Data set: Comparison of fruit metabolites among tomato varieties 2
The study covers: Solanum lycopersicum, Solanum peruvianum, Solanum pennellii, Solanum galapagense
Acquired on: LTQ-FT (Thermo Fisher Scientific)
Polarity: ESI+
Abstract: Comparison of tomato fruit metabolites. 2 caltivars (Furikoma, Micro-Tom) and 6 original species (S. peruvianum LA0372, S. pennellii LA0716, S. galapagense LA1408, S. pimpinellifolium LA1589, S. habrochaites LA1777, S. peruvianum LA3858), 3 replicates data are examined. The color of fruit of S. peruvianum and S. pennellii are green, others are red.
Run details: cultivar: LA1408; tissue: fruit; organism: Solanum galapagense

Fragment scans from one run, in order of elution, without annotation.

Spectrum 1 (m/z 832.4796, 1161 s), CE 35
814.385; 100 | 636.023; 21 | 610.777; 17 | 796.255; 16 | 312.316; 15 | 722.438; 11 | 652.846; 10 | 652.164; 10 | 576.258; 8

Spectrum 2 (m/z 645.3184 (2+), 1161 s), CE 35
584.679; 100 | 417.951; 63 | 529.114; 48 | 436.851; 39 | 531.852; 37 | 509.331; 33 | 543.548; 31 | 586.180; 30 | 616.360; 25 | 452.336; 24 |
564.823; 22 | 433.714; 11

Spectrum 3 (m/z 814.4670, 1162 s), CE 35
754.404; 100 | 574.439; 8 | 592.449; 7 | 634.314; 4 | 652.422; 2 | 545.380; 2 | 796.455; 2

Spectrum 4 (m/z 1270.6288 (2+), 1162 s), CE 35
1210.513; 100 | 1048.516; 8 | 1030.484; 5 | 592.437; 5 | 754.519; 3 | 1090.325; 3 | 1252.545; 2 | 1108.375; 2 | 412.354; 1 | 574.402; 1 |
1078.516; 1

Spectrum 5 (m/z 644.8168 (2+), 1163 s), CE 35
626.171; 100 | 542.152; 85 | 814.013; 67 | 435.127; 63 | 332.963; 61 | 547.182; 53 | 479.240; 39 | 402.467; 32 | 543.533; 23 | 429.976; 22 |
221.387; 14

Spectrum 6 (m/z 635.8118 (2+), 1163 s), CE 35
575.358; 100 | 617.288; 19 | 473.313; 11 | 576.605; 10 | 557.431; 6 | 413.417; 5 | 274.132; 5 | 472.391; 4 | 256.230; 2 | 455.947; 2 |
556.531; 2 | 412.386; 2 | 425.241; 2 | 269.443; 2 | 599.554; 1 | 592.390; 1 | 434.959; 1 | 255.261; 1 | 394.488; 1

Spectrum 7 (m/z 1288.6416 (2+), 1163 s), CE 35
1270.550; 100 | 1228.708; 84 | 723.495; 51 | 1210.786; 33 | 1228.025; 25 | 716.381; 20 | 829.616; 17 | 1049.547; 15 | 963.163; 12 | 1066.425; 9 |
633.864; 9 | 575.441; 7 | 902.400; 7 | 742.356; 6 | 652.192; 6

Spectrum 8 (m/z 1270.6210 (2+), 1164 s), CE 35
1210.536; 100 | 1048.463; 9 | 1030.542; 6 | 592.425; 5 | 1252.589; 3 | 754.495; 3 | 1108.544; 3 | 1090.487; 2

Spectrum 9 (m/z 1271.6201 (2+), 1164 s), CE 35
1211.460; 100 | 1210.468; 54 | 1049.461; 7 | 1048.532; 6 | 1031.455; 5 | 592.473; 4 | 1030.428; 4 | 1253.588; 3 | 593.494; 3 | 754.412; 2 |
755.451; 2 | 1091.414; 2 | 1109.501; 2 | 1252.567; 2 | 1090.388; 1 | 574.351; 1

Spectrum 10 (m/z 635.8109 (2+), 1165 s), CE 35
575.452; 100 | 617.476; 10 | 473.427; 5 | 576.532; 4 | 413.490; 4 | 599.302; 4 | 454.201; 3 | 274.435; 2 | 616.534; 2 | 238.237; 2 |
578.271; 2 | 557.534; 2 | 256.428; 2 | 302.358; 2 | 618.292; 2 | 396.288; 2 | 338.375; 2 | 412.519; 1 | 272.747; 1 | 589.679; 1 |
397.128; 1 | 456.418; 1 | 232.035; 1 | 472.806; 1 | 424.638; 1 | 273.392; 1 | 474.663; 1

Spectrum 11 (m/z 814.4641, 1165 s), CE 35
754.396; 100 | 574.374; 8 | 592.412; 7 | 634.411; 5 | 652.505; 3 | 796.510; 2 | 545.361; 1

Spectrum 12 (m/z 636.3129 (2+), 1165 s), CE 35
576.373; 100 | 575.327; 50 | 574.310; 23 | 579.177; 6 | 414.303; 6 | 618.346; 5 | 364.359; 5 | 273.360; 5 | 413.306; 5 | 540.310; 4 |
211.177; 4 | 532.393; 4 | 437.759; 4 | 528.122; 4 | 256.345; 4 | 395.404; 3 | 558.257; 2 | 522.696; 2

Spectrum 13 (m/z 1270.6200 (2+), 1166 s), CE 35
1210.422; 100 | 1048.524; 9 | 1030.452; 6 | 592.401; 5 | 1252.551; 3 | 754.369; 3 | 1108.528; 2 | 1090.572; 2 | 634.316; 1

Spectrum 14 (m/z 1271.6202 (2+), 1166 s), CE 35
1211.490; 100 | 1210.553; 53 | 1049.465; 8 | 1031.480; 5 | 1048.468; 5 | 592.434; 4 | 1030.535; 4 | 1253.538; 3 | 593.405; 3 | 1091.443; 3 |
1109.481; 2 | 755.574; 2 | 754.476; 2 | 1108.495; 1 | 1090.382; 1 | 1252.590; 1 | 1079.369; 1

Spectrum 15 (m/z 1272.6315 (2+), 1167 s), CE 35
1212.489; 100 | 1211.587; 42 | 1050.585; 9 | 1210.419; 7 | 1049.563; 5 | 1032.514; 4 | 1254.575; 4 | 1213.443; 4 | 592.413; 3 | 593.446; 2 |
756.502; 2 | 1031.367; 2 | 755.422; 2 | 1110.511; 2 | 1194.544; 2 | 1092.416; 2 | 594.341; 1 | 1109.646; 1 | 1030.358; 1 | 1091.431; 1

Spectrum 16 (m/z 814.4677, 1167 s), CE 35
754.371; 100 | 574.457; 8 | 592.538; 8 | 634.417; 5 | 652.491; 2 | 545.335; 2 | 796.415; 2

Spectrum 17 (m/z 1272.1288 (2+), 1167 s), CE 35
1211.568; 100 | 1210.881; 49 | 1049.476; 8 | 1031.541; 8 | 1212.674; 5 | 1253.625; 4 | 593.417; 4 | 1109.586; 3 | 592.450; 3 | 755.549; 3 |
1091.522; 3 | 1048.490; 2 | 754.485; 2 | 1030.423; 2 | 1090.501; 1 | 1252.874; 1 | 653.445; 1 | 1108.648; 1

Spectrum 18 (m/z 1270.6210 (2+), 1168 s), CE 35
1210.441; 100 | 1048.555; 9 | 1030.433; 5 | 592.449; 5 | 754.495; 3 | 1252.493; 3 | 1108.430; 2 | 1090.404; 2 | 574.353; 1 | 634.387; 1

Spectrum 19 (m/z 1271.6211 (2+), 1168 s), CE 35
1211.475; 100 | 1210.445; 58 | 1049.571; 8 | 1048.480; 6 | 1031.512; 5 | 592.359; 5 | 1253.556; 4 | 754.439; 3 | 1030.452; 3 | 593.452; 3 |
1090.436; 2 | 1109.616; 2 | 755.553; 2 | 1091.373; 2 | 1252.481; 2 | 574.549; 1 | 1108.486; 1 | 1079.428; 1

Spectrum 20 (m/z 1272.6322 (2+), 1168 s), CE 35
1212.508; 100 | 1211.623; 99 | 1210.580; 13 | 1050.560; 10 | 1049.432; 7 | 1031.528; 5 | 1032.515; 5 | 1213.555; 4 | 1254.555; 3 | 593.434; 3 |
756.451; 3 | 1048.406; 3 | 592.385; 3 | 594.415; 2 | 1253.631; 2 | 755.487; 2 | 1109.734; 2 | 1092.396; 2 | 1091.311; 2 | 1030.591; 2 |
1110.595; 2 | 754.514; 1 | 1079.571; 1 | 634.372; 1 | 575.443; 1

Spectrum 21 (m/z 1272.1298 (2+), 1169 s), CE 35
1211.552; 100 | 1210.904; 52 | 1049.509; 8 | 1212.482; 6 | 1031.462; 6 | 593.480; 4 | 1253.592; 4 | 1091.276; 3 | 1048.532; 3 | 755.435; 3 |
592.427; 3 | 1109.550; 3 | 1030.495; 2 | 754.470; 2 | 652.495; 1

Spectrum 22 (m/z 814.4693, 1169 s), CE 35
754.426; 100 | 574.408; 8 | 592.384; 7 | 634.379; 4 | 652.456; 3 | 796.519; 2 | 545.263; 2

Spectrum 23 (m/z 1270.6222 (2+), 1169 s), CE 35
1210.433; 100 | 1048.445; 9 | 1030.513; 6 | 592.429; 5 | 754.500; 4 | 1252.613; 3 | 1108.454; 3 | 1090.487; 2 | 1078.362; 1

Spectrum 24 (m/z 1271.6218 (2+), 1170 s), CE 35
1211.492; 100 | 1210.549; 67 | 1049.522; 9 | 1048.484; 6 | 592.429; 5 | 1031.401; 5 | 1030.405; 5 | 1253.466; 4 | 755.521; 3 | 1109.423; 3 |
593.449; 3 | 1090.493; 3 | 1091.525; 3 | 754.392; 2 | 1108.510; 2 | 1252.492; 2 | 1193.518; 1

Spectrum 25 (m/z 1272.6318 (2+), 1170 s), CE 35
1212.538; 100 | 1211.656; 55 | 1210.603; 13 | 1050.489; 7 | 1049.455; 6 | 1254.415; 5 | 1032.569; 4 | 1031.674; 3 | 593.445; 3 | 1213.545; 3 |
1110.486; 3 | 755.423; 2 | 592.437; 2 | 1092.324; 2 | 756.479; 2 | 754.448; 2 | 1030.393; 2 | 1048.343; 2 | 1253.473; 2 | 1091.116; 1 |
594.393; 1 | 1109.530; 1 | 1194.511; 1 | 413.428; 1

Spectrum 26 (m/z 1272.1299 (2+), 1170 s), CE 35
1211.515; 100 | 1210.694; 27 | 1049.546; 7 | 1031.435; 6 | 1212.489; 5 | 593.568; 3 | 1048.647; 3 | 592.513; 3 | 1253.530; 3 | 1109.443; 3 |
1091.449; 3 | 755.444; 2 | 1030.366; 2 | 754.435; 1 | 1193.513; 1

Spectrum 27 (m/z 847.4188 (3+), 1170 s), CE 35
390.418; 100

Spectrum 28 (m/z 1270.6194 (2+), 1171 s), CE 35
1210.450; 100 | 1048.589; 8 | 1030.547; 6 | 592.367; 4 | 754.518; 3 | 1252.599; 3 | 1108.545; 2 | 1090.421; 2 | 430.374; 1 | 1078.562; 1

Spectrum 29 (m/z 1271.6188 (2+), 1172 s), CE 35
1211.459; 100 | 1210.466; 40 | 1049.509; 7 | 1048.461; 4 | 1031.521; 4 | 1253.549; 4 | 592.361; 4 | 593.447; 3 | 1030.498; 3 | 754.449; 3 |
755.570; 3 | 1091.468; 2 | 1109.522; 2 | 1252.424; 1 | 1108.596; 1

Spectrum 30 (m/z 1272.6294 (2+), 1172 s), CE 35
1212.548; 100 | 1211.678; 54 | 1210.738; 12 | 1049.583; 6 | 1050.481; 6 | 1032.466; 5 | 1213.671; 5 | 1031.503; 3 | 1110.618; 3 | 1254.607; 3 |
593.393; 3 | 1253.745; 2 | 594.414; 2 | 1092.561; 2 | 592.378; 2 | 1030.477; 2 | 1048.501; 2 | 754.388; 2 | 755.568; 2 | 1091.429; 1 |
1194.299; 1 | 756.726; 1 | 1109.609; 1 | 634.283; 1

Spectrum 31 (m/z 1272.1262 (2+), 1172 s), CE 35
1211.554; 100 | 1210.757; 26 | 1049.497; 7 | 1031.488; 5 | 1212.541; 5 | 1048.562; 4 | 1253.601; 3 | 1109.591; 3 | 593.442; 3 | 592.484; 3 |
1091.472; 2 | 1030.483; 2 | 755.530; 2

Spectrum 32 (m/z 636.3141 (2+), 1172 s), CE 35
576.535; 100 | 575.450; 95 | 432.712; 27 | 574.077; 26 | 431.564; 21 | 567.568; 17 | 413.177; 16 | 438.484; 14 | 607.438; 11 | 618.381; 7 |
274.270; 6 | 305.418; 4 | 425.566; 4

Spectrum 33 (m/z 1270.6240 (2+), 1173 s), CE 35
1210.526; 100 | 1048.514; 7 | 592.479; 5 | 1030.490; 5 | 1252.582; 3 | 754.496; 3 | 1090.504; 2 | 1108.477; 2 | 574.484; 1 | 634.329; 1

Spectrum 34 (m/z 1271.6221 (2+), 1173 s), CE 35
1211.435; 100 | 1210.408; 39 | 1049.506; 8 | 1031.433; 6 | 1048.473; 4 | 593.355; 4 | 1253.499; 4 | 1030.427; 3 | 1109.456; 3 | 592.379; 3 |
754.497; 2 | 755.637; 2 | 1091.494; 2 | 1108.508; 2 | 1079.539; 1

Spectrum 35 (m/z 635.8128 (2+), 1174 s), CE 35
575.562; 100 | 617.494; 28 | 574.945; 18 | 472.828; 12 | 592.509; 10 | 586.420; 9 | 539.457; 8 | 413.429; 8 | 576.431; 7 | 257.153; 7 |
618.961; 6 | 424.413; 6 | 574.120; 5 | 559.951; 4 | 216.201; 4 | 515.667; 3 | 514.548; 3 | 607.926; 3 | 380.236; 3 | 474.094; 3 |
600.127; 3 | 455.294; 2 | 255.547; 2 | 578.060; 2 | 556.019; 2 | 535.454; 2 | 591.438; 2 | 430.426; 1 | 221.322; 1 | 590.763; 1 |
256.341; 1 | 436.426; 1 | 273.420; 1

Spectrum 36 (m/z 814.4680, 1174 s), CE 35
754.384; 100 | 574.401; 8 | 592.414; 7 | 634.393; 4 | 652.394; 2 | 545.406; 2 | 796.599; 2

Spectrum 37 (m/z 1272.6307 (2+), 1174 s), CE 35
1212.503; 100 | 1211.622; 58 | 1210.652; 15 | 1050.487; 8 | 1213.588; 6 | 1032.446; 5 | 1049.486; 5 | 1031.598; 4 | 1254.575; 4 | 593.488; 3 |
755.523; 2 | 592.576; 2 | 594.468; 2 | 1092.485; 2 | 1110.597; 2 | 1030.510; 2 | 756.594; 1 | 1253.664; 1 | 1048.509; 1 | 413.319; 1 |
754.598; 1 | 412.440; 1 | 1080.498; 1 | 1109.545; 1

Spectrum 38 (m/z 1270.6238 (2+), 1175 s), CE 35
1210.388; 100 | 1048.480; 9 | 1030.431; 6 | 592.520; 4 | 1252.474; 4 | 754.387; 3 | 1090.380; 3 | 1108.505; 2

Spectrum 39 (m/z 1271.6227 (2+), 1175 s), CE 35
1211.476; 100 | 1210.478; 38 | 1049.546; 10 | 1031.476; 5 | 592.433; 5 | 1253.590; 4 | 1048.558; 3 | 593.299; 3 | 1091.438; 2 | 754.454; 2 |
755.451; 2 | 1030.444; 2 | 1109.459; 2 | 1108.591; 1 | 1252.873; 1

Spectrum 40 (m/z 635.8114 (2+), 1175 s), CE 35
575.325; 100 | 617.217; 36 | 482.354; 18 | 465.253; 10 | 576.558; 9 | 618.357; 7 | 473.307; 7 | 600.346; 6 | 415.403; 6 | 341.257; 4 |
413.362; 4 | 474.268; 4 | 603.444; 3 | 601.334; 3 | 423.216; 3 | 364.243; 3 | 464.242; 3 | 435.991; 2 | 577.794; 2 | 397.207; 2 |
483.272; 2 | 481.274; 2 | 592.486; 2 | 424.379; 2 | 256.967; 2 | 440.360; 2 | 557.452; 2 | 419.802; 2 | 273.285; 2 | 607.684; 2 |
217.410; 1 | 221.242; 1 | 394.689; 1 | 299.142; 1 | 363.202; 1 | 395.549; 1
